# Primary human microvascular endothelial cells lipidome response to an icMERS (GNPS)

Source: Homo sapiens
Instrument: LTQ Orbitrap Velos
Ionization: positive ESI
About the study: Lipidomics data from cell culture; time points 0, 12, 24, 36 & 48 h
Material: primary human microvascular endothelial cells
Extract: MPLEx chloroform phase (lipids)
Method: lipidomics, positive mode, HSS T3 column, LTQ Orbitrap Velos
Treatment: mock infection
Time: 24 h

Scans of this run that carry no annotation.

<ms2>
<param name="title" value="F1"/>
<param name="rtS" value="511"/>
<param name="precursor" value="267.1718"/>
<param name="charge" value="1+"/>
<m_z>98.995 109.108 119.048 123.103 155.040 209.192 211.093 221.225 231.196 235.147 249.177</m_z>
<int>78 20 31 32 176 42 999 21 134 25 338</int>
</ms2>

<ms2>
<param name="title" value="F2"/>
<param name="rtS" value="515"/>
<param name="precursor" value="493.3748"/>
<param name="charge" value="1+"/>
<m_z>102.075 135.112 209.117 266.233 281.157 325.261 327.237 338.356 374.263 375.257 380.307 381.250 392.179 393.412 394.301 405.345 417.445 433.257 435.261 447.204 448.238 457.366 461.250 463.279 475.331 476.357 484.746</m_z>
<int>668 27 40 22 20 26 27 22 22 71 190 163 999 24 30 47 28 100 103 48 96 27 24 25 339 159 64</int>
</ms2>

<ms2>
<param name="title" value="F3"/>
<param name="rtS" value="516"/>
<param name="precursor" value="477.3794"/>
<m_z>102.123 135.169 191.146 192.165 209.080 309.319 364.302 365.363 375.421 376.272 377.420 390.393 403.362 417.415 419.350 421.268 432.324 439.333 440.401 441.315 442.369 458.381 459.386 460.331</m_z>
<int>999 40 89 61 762 50 130 77 32 146 37 82 25 24 45 85 32 146 23 54 39 26 190 225</int>
</ms2>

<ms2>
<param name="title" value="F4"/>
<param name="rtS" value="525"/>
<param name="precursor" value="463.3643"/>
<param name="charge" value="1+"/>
<m_z>334.723 375.398 376.290 376.996 403.417 405.378 407.204 417.480 418.280 427.380 444.503 445.340 446.248 454.655</m_z>
<int>58 20 999 45 29 34 95 35 52 21 24 149 160 25</int>
</ms2>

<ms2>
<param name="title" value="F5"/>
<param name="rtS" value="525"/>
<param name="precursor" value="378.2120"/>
<m_z>98.040 101.065 102.002 107.144 111.122 113.135 137.082 138.084 140.185 141.120 142.072 150.139 158.151 209.253 243.288 248.278 258.290 266.299 276.278 294.270 295.279 302.302 303.287 304.318 308.148 318.296 322.240 322.984 333.307 334.307 343.232 348.367 354.246 359.271 360.284 361.401</m_z>
<int>97 289 56 44 67 116 65 71 83 111 85 49 54 73 61 82 43 764 178 919 293 54 149 271 121 124 63 65 268 88 59 63 54 199 999 198</int>
</ms2>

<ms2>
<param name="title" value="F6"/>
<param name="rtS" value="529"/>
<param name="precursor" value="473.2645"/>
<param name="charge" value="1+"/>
<m_z>239.262 255.164 277.204 278.263 279.189 281.278 283.176 315.269 316.302 341.221 353.363 357.207 359.245 360.213 361.272 371.328 372.285 373.276 387.274 397.331 399.406 408.754 410.302 413.245 415.395 417.286 425.473 427.279 428.325 438.256 441.246 443.175 454.455 455.269 456.228 464.778</m_z>
<int>21 30 30 25 25 28 80 106 31 23 27 26 109 231 117 73 60 23 69 26 35 207 23 43 44 44 48 270 136 25 33 45 37 159 107 999</int>
</ms2>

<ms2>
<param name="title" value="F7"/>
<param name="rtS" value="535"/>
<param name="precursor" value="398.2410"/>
<m_z>123.068 149.102 167.080 194.226 195.209 209.221 223.283 226.185 228.095 235.173 239.199 269.237 297.151 298.308 309.263 310.308 322.399 323.360 324.259 334.675 335.350 337.290 338.325 339.193 340.321 341.998 345.357 351.272 352.358 353.249 354.194 362.278 363.291 366.272 380.343 381.263</m_z>
<int>44 31 33 35 44 38 32 53 31 32 47 39 37 46 42 76 35 52 76 79 191 32 119 45 68 70 36 48 211 300 35 140 315 107 999 820</int>
</ms2>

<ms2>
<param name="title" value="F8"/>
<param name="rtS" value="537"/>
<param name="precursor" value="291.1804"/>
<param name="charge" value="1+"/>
<m_z>141.126 149.154 151.141 153.113 163.138 165.208 169.143 179.038 181.154 189.125 193.150 203.252 207.154 209.221 217.276 219.264 221.177 231.164 233.214 235.076 245.256 247.277 249.264 255.314 263.283 273.206 274.198</m_z>
<int>32 196 128 30 57 44 241 295 24 41 51 23 90 26 72 38 295 71 50 928 94 30 38 56 69 999 63</int>
</ms2>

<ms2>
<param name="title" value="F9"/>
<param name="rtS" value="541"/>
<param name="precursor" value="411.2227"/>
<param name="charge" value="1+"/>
<m_z>123.096 183.216 249.215 252.231 253.224 255.280 267.243 279.198 280.268 295.260 309.309 323.285 327.234 328.283 329.166 336.232 337.276 338.205 349.348 351.316 352.317 353.424 354.326 355.256 356.182 365.310 366.292 367.308 375.386 377.277 379.412 380.306 393.302 394.287 395.278 403.881</m_z>
<int>63 42 41 42 41 66 64 141 53 55 72 46 76 237 301 58 143 337 63 205 131 51 64 185 328 86 56 209 49 77 73 57 595 999 640 47</int>
</ms2>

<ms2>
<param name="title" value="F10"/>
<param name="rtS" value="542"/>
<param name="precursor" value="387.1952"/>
<m_z>105.070 175.016 231.078 275.068 331.131 387.193</m_z>
<int>166 49 44 48 999 221</int>
</ms2>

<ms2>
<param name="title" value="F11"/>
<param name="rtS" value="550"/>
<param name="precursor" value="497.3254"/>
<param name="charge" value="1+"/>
<m_z>95.085 116.107 121.119 123.041 125.106 130.060 136.011 140.145 181.084 224.785 227.201 235.132 279.973 303.185 307.221 336.732 365.267 379.265 410.221 437.226 437.321 439.242 467.238</m_z>
<int>48 103 47 111 70 39 42 65 60 51 117 44 52 43 84 50 109 52 999 134 106 79 123</int>
</ms2>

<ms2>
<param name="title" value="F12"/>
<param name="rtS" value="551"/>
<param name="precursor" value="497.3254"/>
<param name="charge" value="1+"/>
<m_z>123.085 195.196 255.227 265.191 279.186 297.298 307.218 309.236 311.287 325.289 337.291 365.236 367.355 379.430 381.340 384.346 397.428 409.323 410.260 421.378 423.371 434.510 437.436 439.385 441.344 450.367 451.460 452.319 461.499 462.511 465.387 467.312 478.521 479.375 480.334 488.668</m_z>
<int>34 48 33 48 37 50 41 34 32 53 37 80 71 48 58 43 32 40 999 52 125 34 158 159 44 45 33 33 88 33 67 126 52 424 150 101</int>
</ms2>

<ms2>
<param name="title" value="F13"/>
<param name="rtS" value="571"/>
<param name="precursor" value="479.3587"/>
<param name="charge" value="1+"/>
<m_z>92.036 102.128 119.978 161.036 163.052 165.068 179.047 193.063 227.106 258.112 262.723 273.029 308.197 354.143 355.961 367.070 369.183 374.244 374.944 392.255 423.134 447.170</m_z>
<int>24 43 24 95 316 29 321 606 34 24 22 47 585 27 27 68 30 344 23 801 999 100</int>
</ms2>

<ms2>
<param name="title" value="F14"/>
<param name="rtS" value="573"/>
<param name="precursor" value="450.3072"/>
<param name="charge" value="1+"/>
<m_z>376.317 392.209 394.007 405.308 432.318 433.314 450.304</m_z>
<int>27 999 22 67 103 72 40</int>
</ms2>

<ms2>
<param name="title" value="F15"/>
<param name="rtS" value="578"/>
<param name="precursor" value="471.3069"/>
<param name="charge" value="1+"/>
<m_z>133.074 165.156 177.106 209.177 271.172 277.237 302.164 321.275 331.240 359.225 371.249 415.247 424.337 428.336 453.426 454.458 462.230</m_z>
<int>44 28 36 23 23 126 30 52 49 999 320 20 48 50 44 25 24</int>
</ms2>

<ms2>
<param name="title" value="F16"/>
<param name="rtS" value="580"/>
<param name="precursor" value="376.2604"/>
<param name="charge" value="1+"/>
<m_z>151.068 157.116 205.099 209.181 232.223 234.241 241.118 275.288 289.266 291.326 292.179 293.237 294.182 302.249 306.327 313.264 315.746 317.319 318.334 319.246 320.082 330.256 331.299 332.305 341.293 358.290 359.225</m_z>
<int>21 23 21 114 21 24 45 35 26 75 169 999 56 393 22 24 30 30 25 26 47 38 51 21 41 676 181</int>
</ms2>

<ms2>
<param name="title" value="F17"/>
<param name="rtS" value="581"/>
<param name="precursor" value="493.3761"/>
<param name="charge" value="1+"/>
<m_z>102.128</m_z>
<int>999</int>
</ms2>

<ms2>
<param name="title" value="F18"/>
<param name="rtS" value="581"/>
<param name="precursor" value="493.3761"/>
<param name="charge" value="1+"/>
<m_z>102.110 363.357 374.366 375.233 377.329 380.399 381.306 391.241 392.301 393.423 406.362 415.381 417.472 419.384 433.426 434.715 435.375 447.504 448.342 457.370 461.373 475.256 476.306 484.895</m_z>
<int>832 30 32 39 21 34 31 27 999 33 30 26 42 34 59 44 72 40 97 32 28 360 231 85</int>
</ms2>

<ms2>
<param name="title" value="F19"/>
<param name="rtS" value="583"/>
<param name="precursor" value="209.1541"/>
<m_z>107.126 109.125 121.153 123.133 125.113 139.176 149.052 151.096 153.149 163.142 167.074 173.168 191.141</m_z>
<int>34 44 164 70 95 116 576 67 134 118 316 30 999</int>
</ms2>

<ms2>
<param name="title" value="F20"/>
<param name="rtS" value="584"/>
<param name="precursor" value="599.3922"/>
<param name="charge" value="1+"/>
<m_z>159.096 184.188 202.157 216.090 242.115 298.208 302.216 309.253 345.216 385.275 411.333 416.322 424.348 459.367 467.358 499.388 538.389 539.293 541.341 564.422 581.513 582.488</m_z>
<int>66 233 39 999 27 965 359 24 27 781 26 420 64 20 893 129 60 35 46 20 80 61</int>
</ms2>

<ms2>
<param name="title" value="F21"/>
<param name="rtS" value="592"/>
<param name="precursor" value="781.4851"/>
<m_z>219.194 221.134 291.248 306.291 353.342 390.229 392.194 399.753 437.276 495.214 537.170 541.449 555.303 581.499 582.348 617.466 651.546 665.733 668.745 694.774 708.760 718.449 720.482 721.563 723.384 728.818 734.531 736.584 737.663 744.958 745.757 746.708 751.308 763.473 764.552 772.950</m_z>
<int>37 46 37 33 46 999 26 27 39 35 43 27 25 31 27 28 44 37 40 60 34 49 67 44 77 44 31 123 56 34 109 105 263 310 246 61</int>
</ms2>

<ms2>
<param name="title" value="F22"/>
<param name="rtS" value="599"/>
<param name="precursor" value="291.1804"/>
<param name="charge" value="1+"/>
<m_z>89.066 117.111 123.084 133.119 135.169 149.143 151.090 165.177 167.155 169.092 173.095 177.131 179.042 189.224 191.150 193.153 203.172 205.197 207.240 215.204 217.075 219.217 221.155 229.191 231.206 233.209 235.082 245.264 249.255 255.235 263.173 273.169 274.137</m_z>
<int>52 24 71 93 35 99 483 26 23 310 24 33 303 24 21 32 44 31 88 22 39 21 319 66 51 57 932 100 76 53 45 999 33</int>
</ms2>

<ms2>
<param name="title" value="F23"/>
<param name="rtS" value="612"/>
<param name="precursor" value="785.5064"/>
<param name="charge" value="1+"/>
<m_z>115.148 123.117 133.086 139.073 174.977 177.111 227.201 281.195 322.715 330.152 357.292 374.404 394.318 458.870 617.079 634.352</m_z>
<int>23 30 287 124 24 49 999 28 27 26 32 34 30 25 28 27</int>
</ms2>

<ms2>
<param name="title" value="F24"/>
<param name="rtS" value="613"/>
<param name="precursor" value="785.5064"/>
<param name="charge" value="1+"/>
<m_z>227.161 228.185 308.319 309.343 372.885 374.273 375.302 376.329 392.311 393.307 394.365 427.096 481.871 539.160 551.364 626.084 647.576 658.180 661.568 702.394 724.426 725.547 733.276 746.696 749.212 750.552 755.346 756.197 767.456 768.507 769.162 777.136</m_z>
<int>295 28 75 45 24 66 160 45 512 846 536 23 24 37 30 24 38 60 22 22 28 606 42 52 29 39 716 28 150 999 286 388</int>
</ms2>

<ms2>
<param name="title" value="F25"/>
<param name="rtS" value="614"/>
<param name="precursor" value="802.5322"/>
<m_z>113.060 133.086 199.169 227.201 237.029 313.132 461.511 601.906</m_z>
<int>37 125 999 103 26 27 23 27</int>
</ms2>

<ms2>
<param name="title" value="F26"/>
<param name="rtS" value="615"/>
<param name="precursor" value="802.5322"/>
<m_z>199.145 335.331 392.413 411.487 413.445 485.430 488.475 499.576 503.383 518.976 523.527 576.463 579.336 596.635 617.652 651.692 657.223 672.371 686.722 689.628 716.944 726.761 739.095 742.314 743.461 744.432 766.410 767.454 770.492 771.822 773.041 773.653 780.208 784.570 785.633 793.652</m_z>
<int>259 38 51 107 82 28 41 41 28 53 58 43 25 25 439 27 30 59 33 55 59 36 52 37 30 48 98 142 59 68 267 33 48 106 999 61</int>
</ms2>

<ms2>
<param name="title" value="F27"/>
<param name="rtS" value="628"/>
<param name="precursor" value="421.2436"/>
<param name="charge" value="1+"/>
<m_z>140.143 186.137 235.119 236.127 253.130 281.245 291.194 309.190 337.187 375.252 376.260</m_z>
<int>24 27 47 36 25 47 471 21 28 209 999</int>
</ms2>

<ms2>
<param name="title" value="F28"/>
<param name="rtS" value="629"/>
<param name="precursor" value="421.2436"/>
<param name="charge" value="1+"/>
<m_z>319.231 320.198 337.194 375.307 376.306 403.340</m_z>
<int>999 24 204 84 185 43</int>
</ms2>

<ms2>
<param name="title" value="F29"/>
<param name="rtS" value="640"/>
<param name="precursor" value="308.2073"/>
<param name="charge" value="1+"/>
<m_z>124.125 149.071 150.076 154.156 165.045 168.109 168.948 178.150 179.214 196.238 207.084 208.165 221.135 222.222 224.242 225.286 234.893 236.167 246.291 248.231 249.211 250.272 251.198 252.290 253.163 262.227 263.220 266.329 272.077 273.134 276.253 277.233 280.344 290.180 291.230 299.778</m_z>
<int>30 51 28 29 25 58 21 41 21 29 645 31 75 67 335 75 56 27 20 46 23 60 32 92 108 80 55 34 171 51 45 58 118 999 834 69</int>
</ms2>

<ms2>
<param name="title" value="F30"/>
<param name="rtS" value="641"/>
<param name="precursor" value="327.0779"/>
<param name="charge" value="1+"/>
<m_z>123.128 133.144 135.124 137.133 139.132 149.076 161.106 167.155 169.144 175.090 177.217 181.179 183.077 197.197 205.084 225.191 229.216 235.279 250.963 253.295 254.269 257.277 263.300 265.240 267.161 271.046 281.215 283.304 285.146 291.298 292.111 295.261 298.304 299.225 309.247 310.263</m_z>
<int>62 47 71 31 33 161 33 32 113 43 43 44 91 43 542 39 34 41 237 120 45 35 35 31 210 279 198 45 190 246 37 36 33 70 999 103</int>
</ms2>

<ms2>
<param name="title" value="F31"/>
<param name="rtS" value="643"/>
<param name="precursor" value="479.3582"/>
<m_z>227.136 228.107 321.314 366.447 367.309 392.220 392.969 405.377 419.390 421.373 433.366 443.392 461.384 462.348</m_z>
<int>36 26 24 23 123 999 38 29 96 41 36 40 205 84</int>
</ms2>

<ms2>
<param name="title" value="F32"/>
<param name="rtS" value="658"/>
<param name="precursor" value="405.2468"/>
<m_z>169.134 170.142 219.125 291.195 303.182 321.192 375.252</m_z>
<int>69 303 24 119 999 81 586</int>
</ms2>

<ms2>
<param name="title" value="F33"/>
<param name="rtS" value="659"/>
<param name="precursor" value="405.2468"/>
<m_z>169.109 170.146 303.184 375.257 375.938 387.291</m_z>
<int>29 106 999 798 28 47</int>
</ms2>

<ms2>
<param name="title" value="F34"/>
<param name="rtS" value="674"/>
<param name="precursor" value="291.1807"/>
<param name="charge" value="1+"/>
<m_z>117.122 123.158 133.099 135.144 151.102 165.186 169.137 173.159 177.199 179.073 191.182 193.195 203.248 207.230 217.224 221.223 229.213 233.289 235.098 245.228 247.245 249.224 255.277 263.273 273.182 274.155</m_z>
<int>25 22 57 21 274 26 213 26 30 295 37 35 43 33 26 38 40 52 999 41 28 51 56 21 708 28</int>
</ms2>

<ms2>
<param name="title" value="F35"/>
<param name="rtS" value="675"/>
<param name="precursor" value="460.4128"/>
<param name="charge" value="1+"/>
<m_z>140.144 209.151 235.167 321.276 347.292 348.287 460.413</m_z>
<int>249 19 10 126 63 230 999</int>
</ms2>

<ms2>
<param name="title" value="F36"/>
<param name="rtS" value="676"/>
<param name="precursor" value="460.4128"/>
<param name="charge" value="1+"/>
<m_z>140.102 227.257 321.275 347.355 348.292 349.373 353.191 388.153 405.195 442.334 443.325</m_z>
<int>111 46 279 59 999 38 94 36 89 64 105</int>
</ms2>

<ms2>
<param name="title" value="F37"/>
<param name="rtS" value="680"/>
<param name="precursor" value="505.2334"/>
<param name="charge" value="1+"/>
<m_z>105.070 109.101 119.049 227.201 363.869 393.281 467.348 483.015</m_z>
<int>999 29 103 256 28 217 159 30</int>
</ms2>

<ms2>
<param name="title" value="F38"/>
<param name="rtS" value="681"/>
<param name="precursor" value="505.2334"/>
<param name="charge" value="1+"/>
<m_z>185.166 227.131 251.212 305.134 329.189 343.284 351.367 362.318 364.406 369.302 374.192 375.364 376.367 383.288 393.368 399.215 401.283 403.668 417.384 418.397 419.397 445.322 447.397 448.318 449.253 459.317 460.321 467.444 468.451 469.430 470.490 475.397 486.508 487.371 488.345 496.808</m_z>
<int>66 248 50 84 50 49 52 63 80 81 62 100 67 157 594 204 61 75 52 115 74 156 320 78 147 111 93 519 118 227 80 50 293 999 234 153</int>
</ms2>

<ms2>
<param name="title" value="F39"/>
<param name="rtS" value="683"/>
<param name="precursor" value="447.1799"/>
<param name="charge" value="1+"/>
<m_z>104.996 111.014 129.044 141.143 149.021 159.069 171.176 175.041 179.068 181.190 189.099 201.096 215.097 217.121 219.147 227.245 233.112 249.083 251.083 267.148 279.052 289.176 307.287 339.120 341.170 355.129 359.189 389.299 391.333 401.412 411.368 428.400 429.326 430.361 438.264 438.898</m_z>
<int>92 80 80 116 56 49 40 45 105 122 59 86 64 80 225 44 224 113 180 47 89 140 92 94 999 220 40 40 76 44 40 68 456 399 322 86</int>
</ms2>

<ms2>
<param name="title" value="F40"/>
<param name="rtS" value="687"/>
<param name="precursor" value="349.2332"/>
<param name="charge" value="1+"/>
<m_z>119.145 121.139 133.120 135.102 136.180 139.175 149.098 163.196 165.179 177.194 187.213 191.214 195.176 197.178 199.250 201.060 207.231 209.228 219.145 233.259 235.274 237.293 243.185 249.310 251.284 279.237 289.225 291.266 293.259 295.252 303.211 305.239 313.372 321.316 331.275 332.342</m_z>
<int>40 24 55 30 41 30 57 45 40 63 34 34 70 26 141 31 49 62 27 36 39 29 38 119 27 120 32 160 85 25 155 46 124 104 999 80</int>
</ms2>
